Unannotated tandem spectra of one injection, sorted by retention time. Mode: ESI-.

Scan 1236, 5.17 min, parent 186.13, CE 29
mz_array <- c(167.97, 166.90, 165.85, 155.03, 148.89, 147.87, 146.94, 146.01, 141.06, 140.23, 124.94, 123.98, 123.03, 122.03, 116.90, 115.91, 114.78, 92.80, 91.87, 90.88, 89.80, 88.69)
intensity_array <- c(475, 999, 371, 115, 129, 366, 350, 131, 127, 64, 228, 470, 140, 164, 140, 109, 67, 230, 274, 123, 74, 88)

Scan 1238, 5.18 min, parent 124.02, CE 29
mz_array <- c(123.70, 105.87, 104.84, 104.03, 92.92, 90.74, 79.80, 79.17, 61.78, 59.77)
intensity_array <- c(926, 32, 101, 97, 82, 235, 576, 210, 999, 62)

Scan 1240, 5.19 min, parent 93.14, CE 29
mz_array <- c(92.82, 59.99)
intensity_array <- c(999, 2)

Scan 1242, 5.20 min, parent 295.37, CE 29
mz_array <- c(295.24, 278.22, 277.14, 276.45, 251.30, 237.04, 209.94, 195.18, 186.06, 185.12, 179.19, 171.94, 171.02)
intensity_array <- c(96, 171, 999, 49, 70, 36, 54, 92, 44, 45, 61, 58, 559)

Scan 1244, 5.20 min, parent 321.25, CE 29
mz_array <- c(303.17, 285.20, 277.20, 263.18, 164.99)
intensity_array <- c(999, 31, 160, 51, 63)

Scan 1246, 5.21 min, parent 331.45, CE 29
mz_array <- c(331.36, 314.31, 313.26)
intensity_array <- c(270, 212, 999)

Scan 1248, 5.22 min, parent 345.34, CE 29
mz_array <- c(332.28, 331.23, 327.32, 314.25, 313.26)
intensity_array <- c(85, 331, 31, 233, 999)

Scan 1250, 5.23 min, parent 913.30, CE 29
mz_array <- c(675.27, 657.13, 653.28, 635.30, 634.64, 565.32, 543.32, 415.33, 397.21, 379.24, 361.28, 305.02, 287.07, 277.23, 255.26)
intensity_array <- c(387, 999, 350, 849, 130, 36, 60, 87, 635, 974, 55, 37, 79, 270, 52)

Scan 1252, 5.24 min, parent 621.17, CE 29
mz_array <- c(579.12, 561.06, 551.15, 537.01, 518.96, 477.21)
intensity_array <- c(119, 53, 111, 999, 36, 31)

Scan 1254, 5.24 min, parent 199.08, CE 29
mz_array <- c(199.10, 180.88)
intensity_array <- c(999, 31)

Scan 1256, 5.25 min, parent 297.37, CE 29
mz_array <- c(297.15, 295.23, 280.17, 279.13, 253.21, 252.19, 251.33, 197.89, 196.93, 185.09, 182.89, 171.07, 169.98, 169.04, 156.09, 155.11)
intensity_array <- c(402, 35, 230, 999, 103, 134, 43, 42, 135, 38, 127, 105, 72, 467, 42, 64)

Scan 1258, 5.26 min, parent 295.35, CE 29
mz_array <- c(278.26, 277.06, 259.16, 252.20, 251.22, 235.26, 197.12, 185.06, 155.93, 154.99, 150.97, 141.02, 138.86, 136.90, 124.91)
intensity_array <- c(88, 413, 59, 185, 999, 65, 34, 136, 62, 540, 202, 98, 128, 49, 131)

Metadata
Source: Nicotiana tabacum
Material: leaf
Strain: White Burley
Method: LC-MS negative ion mode, Thermo LTQ
Project: M-CMV infected Nicotiana tabacum
